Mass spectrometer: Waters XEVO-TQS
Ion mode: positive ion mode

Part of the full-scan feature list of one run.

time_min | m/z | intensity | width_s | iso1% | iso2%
0.15 | 133.911 | 4.1e6 | 5 | - | -
0.20 | 95.444 | 4.7e6 | 30 | - | -
0.20 | 61.009 | 3.8e6 | 18 | - | -
0.22 | 140.887 | 3.9e6 | 5 | - | -
0.25 | 183.451 | 3.8e6 | 60 | - | -
0.30 | 150.168 | 4.0e6 | 10 | - | -
0.32 | 97.748 | 4.8e6 | 37 | - | -
0.32 | 123.862 | 4.4e6 | 33 | - | -
0.32 | 124.118 | 4.1e6 | 22 | - | -
0.37 | 144.088 | 4.4e6 | 10 | - | -
0.38 | 161.561 | 4.9e6 | 17 | - | -
0.38 | 283.107 | 4.8e6 | 27 | - | -
0.40 | 97.876 | 5.2e6 | 8 | - | -
0.40 | 177.306 | 3.9e6 | 20 | - | -
0.42 | 142.615 | 4.1e6 | 58 | - | -
0.45 | 198.940 | 4.8e6 | 29 | - | -
0.45 | 226.974 | 4.7e6 | 23 | - | -
0.45 | 127.766 | 4.3e6 | 44 | - | -
0.47 | 128.150 | 4.5e6 | 36 | - | -
0.47 | 149.720 | 4.3e6 | 16 | - | -
0.52 | 61.137 | 4.9e6 | 71 | - | -
0.53 | 193.243 | 3.9e6 | 69 | - | -
0.53 | 115.797 | 3.9e6 | 33 | - | -
0.57 | 157.337 | 4.5e6 | 50 | - | -
0.57 | 124.118 | 4.0e6 | 21 | - | -
0.58 | 58.449 | 4.1e6 | 28 | - | -
0.60 | 282.531 | 4.0e6 | 34 | - | -
0.62 | 282.723 | 4.4e6 | 34 | - | -
0.62 | 149.656 | 3.9e6 | 28 | - | -
0.62 | 163.289 | 3.8e6 | 31 | - | -
0.65 | 127.638 | 4.1e6 | 53 | - | -
0.69 | 116.373 | 5.1e6 | 41 | - | -
0.70 | 127.702 | 4.3e6 | 34 | - | -
0.70 | 123.926 | 4.1e6 | 54 | - | -
0.70 | 61.009 | 4.1e6 | 46 | - | -
0.70 | 118.229 | 4.1e6 | 9 | - | -
0.72 | 123.798 | 4.2e6 | 40 | - | -
0.75 | 142.551 | 4.0e6 | 45 | - | -
0.79 | 74.258 | 4.8e6 | 44 | - | -
0.84 | 144.664 | 4.6e6 | 51 | - | -
0.87 | 198.748 | 4.0e6 | 24 | - | -
0.90 | 115.989 | 4.4e6 | 31 | - | -
0.94 | 97.812 | 4.0e6 | 20 | - | -
0.95 | 184.283 | 3.9e6 | 49 | - | -
0.97 | 159.257 | 4.2e6 | 12 | - | -
1.04 | 161.625 | 4.1e6 | 31 | - | -
1.05 | 227.230 | 4.0e6 | 12 | - | -
1.10 | 199.516 | 4.1e6 | 50 | - | -
1.10 | 163.481 | 4.0e6 | 15 | - | -
1.12 | 144.984 | 4.6e6 | 10 | - | -
1.12 | 97.876 | 4.0e6 | 42 | - | -
1.14 | 117.461 | 4.3e6 | 7 | - | -
1.14 | 199.452 | 4.3e6 | 42 | - | -
1.15 | 99.284 | 3.9e6 | 22 | - | -
1.19 | 145.048 | 3.9e6 | 27 | - | -
1.22 | 149.912 | 4.7e6 | 26 | - | -
1.24 | 74.258 | 4.1e6 | 46 | - | -
1.27 | 142.679 | 3.9e6 | 10 | - | -
1.29 | 121.622 | 1.2e7 | 13 | - | -
1.29 | 162.073 | 5.8e6 | 22 | - | -
1.29 | 96.468 | 5.7e6 | 37 | - | -
1.29 | 145.112 | 4.9e6 | 6 | - | -
1.30 | 138.263 | 3.5e7 | 15 | - | -
1.30 | 162.137 | 6.1e6 | 83 | - | -
1.30 | 161.945 | 4.8e6 | 37 | - | -
1.30 | 97.748 | 4.2e6 | 22 | - | -
1.30 | 144.024 | 4.1e6 | 18 | - | -
1.32 | 119.382 | 2.8e7 | 13 | - | -
1.32 | 508.597 | 2.1e7 | 8 | - | -
1.32 | 529.846 | 1.6e7 | 9 | - | -
1.32 | 121.878 | 1.5e7 | 25 | - | -
1.32 | 508.533 | 1.5e7 | 9 | - | -
1.32 | 121.942 | 1.5e7 | 26 | - | -
1.32 | 137.367 | 1.4e7 | 14 | - | -
1.32 | 508.725 | 1.4e7 | 10 | - | -
1.32 | 529.398 | 1.4e7 | 8 | - | -
1.32 | 120.726 | 1.1e7 | 15 | - | -
1.32 | 121.174 | 1.0e7 | 15 | - | -
1.32 | 130.134 | 7.5e6 | 6 | - | -
1.32 | 530.102 | 7.4e6 | 9 | - | -
1.32 | 129.878 | 7.4e6 | 8 | - | -
1.32 | 509.621 | 6.9e6 | 7 | - | -
1.32 | 130.198 | 6.1e6 | 10 | - | -
1.32 | 130.006 | 6.0e6 | 7 | - | -
1.32 | 129.686 | 5.8e6 | 5 | - | -
1.32 | 545.656 | 5.3e6 | 6 | - | -
1.32 | 129.622 | 5.1e6 | 5 | - | -
1.32 | 545.400 | 4.2e6 | 8 | - | -
1.32 | 150.040 | 4.2e6 | 16 | - | -
1.32 | 123.734 | 4.0e6 | 14 | - | -
1.32 | 119.318 | 4.0e6 | 11 | - | -
1.32 | 133.911 | 3.9e6 | 13 | - | -
1.34 | 507.637 | 1.2e8 | 8 | - | -
1.34 | 507.573 | 1.1e8 | 8 | - | -
1.34 | 507.765 | 1.1e8 | 8 | - | -
1.34 | 507.829 | 1.1e8 | 8 | - | -
1.34 | 507.701 | 1.1e8 | 8 | - | -
1.34 | 507.445 | 9.9e7 | 8 | - | -
1.34 | 507.957 | 9.9e7 | 8 | - | -
1.34 | 507.893 | 9.7e7 | 8 | - | -
1.34 | 507.317 | 9.2e7 | 8 | - | -
1.34 | 507.381 | 8.9e7 | 8 | - | -
1.34 | 508.021 | 8.6e7 | 8 | - | -
1.34 | 507.253 | 6.9e7 | 9 | - | -
1.34 | 508.085 | 6.7e7 | 9 | - | -
1.34 | 508.149 | 6.1e7 | 8 | - | -
1.34 | 137.687 | 5.7e7 | 15 | - | -
1.34 | 507.189 | 4.4e7 | 8 | - | -
1.34 | 508.213 | 4.3e7 | 8 | - | -
1.34 | 137.495 | 4.2e7 | 16 | - | -
1.34 | 508.277 | 3.5e7 | 8 | - | -
1.34 | 508.341 | 2.7e7 | 8 | - | -
1.34 | 508.405 | 2.3e7 | 9 | - | -
1.34 | 508.469 | 1.9e7 | 8 | - | -
1.34 | 529.782 | 1.6e7 | 8 | - | -
1.34 | 529.654 | 1.6e7 | 8 | - | -
1.34 | 508.661 | 1.5e7 | 8 | - | -
1.34 | 529.526 | 1.5e7 | 8 | - | -
1.34 | 529.590 | 1.5e7 | 8 | - | -
1.34 | 508.789 | 1.5e7 | 9 | - | -
1.34 | 529.462 | 1.4e7 | 8 | - | -
1.34 | 122.006 | 1.4e7 | 16 | - | -
1.34 | 121.686 | 1.4e7 | 12 | - | -
1.34 | 507.125 | 1.4e7 | 9 | - | -
1.34 | 508.981 | 1.4e7 | 8 | - | -
1.34 | 529.718 | 1.4e7 | 8 | - | -
1.34 | 509.045 | 1.4e7 | 8 | - | -
1.34 | 95.700 | 1.4e7 | 11 | - | -
1.34 | 121.750 | 1.3e7 | 15 | - | -
1.34 | 95.764 | 1.3e7 | 13 | - | -
1.34 | 529.910 | 1.3e7 | 8 | - | -
1.34 | 122.198 | 1.2e7 | 23 | - | -
1.34 | 529.270 | 1.2e7 | 7 | - | -
1.34 | 120.406 | 1.2e7 | 14 | - | -
1.34 | 95.956 | 1.1e7 | 20 | - | -
1.34 | 96.916 | 1.1e7 | 16 | - | -
1.34 | 96.852 | 1.1e7 | 21 | - | -
1.34 | 121.558 | 1.1e7 | 15 | - | -
1.34 | 120.598 | 1.1e7 | 14 | - | -
1.34 | 122.262 | 1.1e7 | 10 | - | -
1.34 | 162.649 | 1.0e7 | 11 | - | -
1.34 | 97.108 | 9.9e6 | 19 | - | -
1.34 | 530.038 | 9.6e6 | 7 | - | -
1.34 | 95.636 | 9.6e6 | 16 | - | -
1.34 | 96.788 | 9.2e6 | 14 | - | -
1.34 | 95.508 | 8.9e6 | 14 | - | -
1.34 | 509.301 | 7.5e6 | 5 | - | -
1.34 | 129.942 | 7.4e6 | 7 | - | -
1.34 | 545.592 | 7.3e6 | 6 | - | -
1.34 | 129.750 | 6.2e6 | 12 | - | -
1.34 | 121.302 | 6.0e6 | 40 | - | -
1.34 | 121.430 | 5.9e6 | 12 | - | -
1.34 | 96.276 | 5.5e6 | 29 | - | -
1.34 | 163.353 | 5.4e6 | 16 | - | -
1.34 | 300.452 | 5.4e6 | 37 | - | -
1.34 | 161.753 | 5.3e6 | 49 | - | -
1.34 | 545.784 | 5.2e6 | 4 | - | -
1.34 | 509.749 | 5.0e6 | 6 | - | -
1.34 | 509.685 | 4.7e6 | 6 | - | -
1.34 | 96.404 | 4.5e6 | 21 | - | -
1.34 | 161.369 | 4.0e6 | 17 | - | -
1.35 | 507.509 | 9.6e7 | 8 | - | -
1.35 | 137.879 | 5.8e7 | 15 | - | -
1.35 | 137.751 | 5.8e7 | 12 | - | -
1.35 | 138.007 | 5.7e7 | 14 | - | -
1.35 | 137.815 | 5.7e7 | 15 | - | -
1.35 | 137.559 | 5.5e7 | 14 | - | -
1.35 | 120.342 | 3.0e7 | 12 | - | -
1.35 | 138.327 | 2.4e7 | 15 | - | -
1.35 | 121.814 | 1.5e7 | 14 | - | -
1.35 | 508.853 | 1.5e7 | 9 | - | -
1.35 | 138.391 | 1.5e7 | 17 | - | -
1.35 | 529.974 | 1.5e7 | 8 | - | -
1.35 | 122.134 | 1.5e7 | 14 | - | -
1.35 | 508.917 | 1.4e7 | 9 | - | -
1.35 | 96.084 | 1.2e7 | 14 | - | -
1.35 | 95.892 | 1.2e7 | 14 | - | -
1.35 | 529.334 | 1.2e7 | 8 | - | -
1.35 | 139.223 | 1.1e7 | 17 | - | -
1.35 | 120.790 | 1.1e7 | 15 | - | -
1.35 | 96.148 | 9.5e6 | 15 | - | -
1.35 | 162.841 | 9.5e6 | 21 | - | -
1.35 | 121.494 | 9.4e6 | 22 | - | -
1.35 | 300.580 | 9.1e6 | 10 | - | -
1.35 | 529.206 | 9.0e6 | 10 | - | -
1.35 | 509.173 | 7.4e6 | 8 | - | -
1.35 | 428.206 | 6.9e6 | 5 | - | -
1.35 | 129.814 | 6.9e6 | 6 | - | -
1.35 | 545.720 | 6.7e6 | 8 | - | -
1.35 | 530.167 | 6.1e6 | 8 | - | -
1.35 | 545.464 | 5.9e6 | 7 | - | -
1.35 | 509.429 | 5.8e6 | 9 | - | -
1.35 | 129.558 | 5.8e6 | 6 | - | -
1.35 | 545.336 | 5.4e6 | 5 | - | -
1.35 | 545.848 | 5.1e6 | 6 | - | -
1.35 | 545.912 | 4.9e6 | 5 | - | -
1.35 | 529.142 | 4.6e6 | 4 | - | -
1.35 | 509.877 | 4.6e6 | 7 | - | -
1.35 | 127.702 | 4.6e6 | 34 | - | -
1.35 | 545.272 | 4.2e6 | 5 | - | -
1.35 | 136.087 | 4.1e6 | 5 | - | -
1.35 | 133.975 | 4.0e6 | 8 | - | -
1.35 | 127.766 | 3.9e6 | 23 | - | -
1.37 | 427.694 | 1.5e7 | 5 | - | -
1.37 | 148.760 | 1.4e7 | 9 | - | -
1.37 | 149.080 | 1.4e7 | 8 | - | -
1.37 | 122.070 | 1.4e7 | 15 | - | -
1.37 | 149.208 | 1.4e7 | 6 | - | -
1.37 | 96.020 | 1.3e7 | 15 | - | -
1.37 | 427.630 | 1.3e7 | 5 | - | -
1.37 | 148.952 | 1.3e7 | 9 | - | -
1.37 | 427.822 | 1.2e7 | 5 | - | -
1.37 | 427.950 | 1.2e7 | 6 | - | -
1.37 | 427.886 | 1.2e7 | 5 | - | -
1.37 | 149.016 | 1.2e7 | 10 | - | -
1.37 | 139.095 | 1.1e7 | 12 | - | -
1.37 | 428.078 | 1.1e7 | 6 | - | -
1.37 | 427.502 | 1.1e7 | 5 | - | -
1.37 | 148.440 | 1.1e7 | 9 | - | -
1.37 | 427.566 | 1.1e7 | 6 | - | -
1.37 | 427.758 | 1.1e7 | 6 | - | -
1.37 | 148.376 | 9.4e6 | 9 | - | -
1.37 | 509.109 | 8.9e6 | 8 | - | -
1.37 | 427.374 | 8.5e6 | 5 | - | -
1.37 | 121.238 | 8.4e6 | 14 | - | -
1.37 | 163.737 | 7.4e6 | 14 | - | -
1.37 | 149.272 | 7.3e6 | 4 | - | -
1.37 | 427.310 | 7.3e6 | 7 | - | -
1.37 | 95.444 | 7.0e6 | 21 | - | -
1.37 | 545.528 | 5.7e6 | 9 | - | -
1.37 | 61.073 | 5.3e6 | 7 | - | -
1.37 | 509.365 | 5.2e6 | 5 | - | -
1.37 | 283.171 | 5.1e6 | 13 | - | -
1.37 | 162.201 | 4.3e6 | 76 | - | -
1.37 | 227.038 | 4.1e6 | 12 | - | -
1.37 | 164.249 | 4.1e6 | 20 | - | -
1.37 | 61.137 | 4.0e6 | 7 | - | -
1.37 | 60.625 | 3.8e6 | 5 | - | -
1.39 | 191.387 | 1.8e7 | 14 | - | -
1.39 | 148.568 | 1.6e7 | 6 | - | -
1.39 | 148.824 | 1.5e7 | 9 | - | -
1.39 | 138.903 | 1.5e7 | 11 | - | -
1.39 | 148.888 | 1.5e7 | 9 | - | -
1.39 | 138.775 | 1.3e7 | 14 | - | -
1.39 | 148.696 | 1.3e7 | 11 | - | -
1.39 | 139.031 | 1.3e7 | 12 | - | -
1.39 | 148.504 | 1.2e7 | 10 | - | -
1.39 | 149.144 | 1.2e7 | 10 | - | -
1.39 | 138.967 | 1.2e7 | 11 | - | -
1.39 | 138.647 | 1.2e7 | 14 | - | -
1.39 | 95.828 | 1.2e7 | 23 | - | -
1.39 | 148.632 | 1.2e7 | 9 | - | -
1.39 | 139.159 | 1.1e7 | 10 | - | -
1.39 | 138.583 | 1.1e7 | 16 | - | -
1.39 | 162.905 | 1.0e7 | 15 | - | -
1.39 | 138.519 | 1.0e7 | 13 | - | -
1.39 | 427.438 | 1.0e7 | 5 | - | -
1.39 | 138.455 | 9.7e6 | 11 | - | -
1.39 | 162.713 | 9.7e6 | 14 | - | -
1.39 | 162.777 | 9.6e6 | 15 | - | -
1.39 | 428.014 | 9.0e6 | 7 | - | -
1.39 | 282.659 | 7.6e6 | 14 | - | -
1.39 | 282.979 | 7.4e6 | 14 | - | -
1.39 | 283.107 | 6.7e6 | 18 | - | -
1.39 | 282.723 | 6.4e6 | 15 | - | -
1.39 | 163.417 | 6.3e6 | 37 | - | -
1.39 | 282.403 | 5.6e6 | 7 | - | -
1.39 | 163.289 | 5.5e6 | 91 | - | -
1.39 | 301.284 | 5.4e6 | 15 | - | -
1.39 | 283.235 | 4.3e6 | 14 | - | -
1.39 | 61.009 | 4.3e6 | 8 | - | -
1.39 | 133.655 | 4.0e6 | 9 | - | -
1.39 | 161.561 | 4.0e6 | 6 | - | -
1.40 | 138.199 | 4.7e7 | 15 | - | -
1.40 | 138.839 | 1.1e7 | 16 | - | -
1.40 | 300.964 | 9.8e6 | 17 | - | -
1.40 | 300.900 | 9.0e6 | 12 | - | -
1.40 | 300.644 | 7.5e6 | 17 | - | -
1.40 | 282.595 | 6.9e6 | 15 | - | -
1.40 | 282.531 | 6.9e6 | 14 | - | -
1.40 | 282.467 | 6.0e6 | 14 | - | -
1.40 | 161.689 | 5.7e6 | 67 | - | -
1.40 | 159.193 | 5.5e6 | 6 | - | -
1.40 | 162.009 | 5.2e6 | 63 | - | -
1.40 | 300.388 | 4.7e6 | 20 | - | -
1.40 | 161.433 | 3.9e6 | 65 | - | -
1.40 | 144.792 | 3.9e6 | 17 | - | -
1.42 | 301.092 | 9.9e6 | 15 | - | -
1.44 | 163.481 | 5.6e6 | 52 | - | -
1.47 | 142.871 | 5.7e6 | 17 | - | -
1.47 | 123.798 | 4.8e6 | 14 | - | -
1.47 | 143.127 | 4.1e6 | 10 | - | -
1.49 | 142.615 | 5.3e6 | 32 | - | -
1.49 | 180.378 | 4.0e6 | 7 | - | -
1.50 | 142.807 | 4.6e6 | 41 | - | -
1.50 | 164.377 | 4.6e6 | 10 | - | -
1.50 | 142.551 | 4.4e6 | 73 | - | -
1.50 | 142.679 | 3.9e6 | 10 | - | -
1.52 | 181.211 | 5.3e6 | 8 | - | -
1.54 | 161.305 | 5.6e6 | 35 | - | -
1.54 | 143.063 | 4.9e6 | 56 | - | -
1.54 | 184.283 | 4.0e6 | 12 | - | -
1.55 | 161.369 | 4.0e6 | 7 | - | -
1.59 | 148.504 | 7.1e6 | 15 | - | -
1.59 | 149.208 | 6.0e6 | 18 | - | -
1.59 | 117.717 | 5.2e6 | 17 | - | -
1.59 | 301.220 | 4.6e6 | 62 | - | -
1.59 | 282.979 | 4.5e6 | 17 | - | -
1.59 | 176.474 | 4.5e6 | 81 | - | -
1.59 | 117.589 | 4.2e6 | 28 | - | -
1.59 | 118.101 | 4.2e6 | 75 | - | -
1.59 | 117.845 | 4.0e6 | 5 | - | -
1.59 | 149.272 | 3.9e6 | 8 | - | -
1.60 | 148.760 | 8.3e6 | 8 | - | -
1.60 | 118.037 | 5.2e6 | 53 | - | -
1.60 | 301.156 | 5.2e6 | 69 | - | -
1.60 | 60.753 | 4.7e6 | 33 | - | -
1.60 | 117.653 | 4.7e6 | 13 | - | -
1.60 | 118.165 | 4.6e6 | 27 | - | -
1.60 | 119.318 | 4.6e6 | 16 | - | -
1.60 | 148.376 | 4.2e6 | 5 | - | -
1.60 | 282.531 | 3.8e6 | 6 | - | -
1.62 | 159.193 | 6.4e6 | 79 | - | -
1.62 | 145.048 | 4.5e6 | 178 | - | -
1.64 | 117.461 | 4.7e6 | 4 | - | -
1.65 | 144.920 | 5.0e6 | 19 | - | -
1.65 | 282.595 | 4.2e6 | 49 | - | -
1.67 | 149.976 | 4.1e6 | 15 | - | -
1.67 | 192.539 | 3.9e6 | 10 | - | -
1.69 | 149.720 | 4.0e6 | 12 | - | -
1.70 | 163.609 | 6.2e6 | 87 | - | -
1.70 | 164.313 | 5.0e6 | 7 | - | -
1.70 | 149.848 | 4.8e6 | 6 | - | -
1.70 | 164.249 | 4.3e6 | 11 | - | -
1.72 | 116.373 | 5.3e6 | 104 | - | -
1.74 | 161.625 | 4.3e6 | 22 | - | -
1.74 | 97.684 | 3.9e6 | 21 | - | -
1.75 | 300.452 | 4.3e6 | 37 | - | -
1.75 | 97.876 | 4.3e6 | 36 | - | -
1.75 | 149.784 | 4.0e6 | 19 | - | -
1.75 | 61.009 | 3.8e6 | 23 | - | -
1.77 | 97.748 | 4.2e6 | 12 | - | -
1.79 | 96.404 | 4.4e6 | 6 | - | -
1.80 | 123.798 | 4.6e6 | 11 | - | -
1.82 | 123.990 | 4.6e6 | 12 | - | -
1.87 | 111.317 | 4.2e6 | 9 | - | -
1.89 | 142.231 | 4.8e6 | 23 | - | -
1.89 | 142.167 | 4.7e6 | 46 | - | -
1.89 | 98.004 | 4.5e6 | 44 | - | -
1.92 | 141.463 | 4.4e6 | 45 | - | -
1.92 | 226.910 | 4.3e6 | 40 | - | -
1.92 | 127.830 | 4.0e6 | 20 | - | -
1.94 | 282.979 | 4.8e6 | 36 | - | -
1.94 | 192.603 | 4.2e6 | 66 | - | -
1.94 | 128.214 | 3.9e6 | 12 | - | -
1.96 | 60.689 | 4.1e6 | 37 | - | -
1.97 | 162.393 | 4.1e6 | 47 | - | -
1.97 | 87.891 | 3.9e6 | 12 | - | -
1.99 | 142.743 | 3.9e6 | 12 | - | -
2.01 | 300.580 | 4.7e6 | 46 | - | -
2.01 | 199.516 | 4.6e6 | 45 | - | -
2.02 | 282.915 | 4.9e6 | 118 | - | -
2.02 | 140.887 | 4.3e6 | 8 | - | -
2.06 | 97.812 | 4.1e6 | 99 | - | -
2.07 | 98.132 | 3.8e6 | 68 | - | -
2.09 | 97.684 | 4.1e6 | 16 | - | -
2.11 | 163.545 | 4.9e6 | 54 | - | -
2.11 | 161.945 | 4.2e6 | 47 | - | -
2.12 | 149.848 | 5.1e6 | 38 | - | -
2.12 | 61.201 | 4.8e6 | 54 | - | -
2.12 | 150.040 | 3.9e6 | 21 | - | -
2.14 | 283.107 | 4.6e6 | 49 | - | -
2.14 | 165.273 | 3.8e6 | 24 | - | -
2.16 | 283.043 | 4.8e6 | 36 | - | -
2.17 | 300.388 | 4.0e6 | 24 | - | -
2.19 | 127.958 | 6.1e6 | 143 | - | -
2.19 | 150.104 | 4.5e6 | 10 | - | -
2.21 | 117.845 | 5.2e6 | 20 | - | -
2.21 | 142.231 | 4.5e6 | 415 | - | -
2.21 | 98.068 | 3.9e6 | 58 | - | -
2.22 | 97.940 | 4.3e6 | 48 | - | -
2.22 | 115.989 | 4.0e6 | 14 | - | -
2.24 | 282.787 | 5.3e6 | 69 | - | -
2.27 | 61.137 | 4.3e6 | 56 | - | -
2.27 | 142.871 | 4.0e6 | 146 | - | -
2.27 | 227.038 | 3.8e6 | 10 | - | -
2.29 | 164.377 | 5.5e6 | 111 | - | -
2.29 | 60.369 | 5.2e6 | 91 | - | -
2.29 | 227.102 | 3.8e6 | 11 | - | -
2.32 | 157.337 | 5.7e6 | 134 | - | -
2.32 | 180.378 | 4.5e6 | 48 | - | -
2.34 | 123.926 | 4.1e6 | 54 | - | -
2.34 | 116.053 | 4.1e6 | 15 | - | -
2.36 | 144.728 | 4.6e6 | 32 | - | -
2.37 | 142.679 | 4.4e6 | 79 | - | -
2.37 | 161.433 | 3.9e6 | 22 | - | -
2.41 | 142.743 | 4.3e6 | 20 | - | -
2.41 | 198.748 | 4.1e6 | 11 | - | -
2.41 | 507.253 | 3.8e6 | 11 | - | -
2.44 | 162.201 | 4.1e6 | 26 | - | -
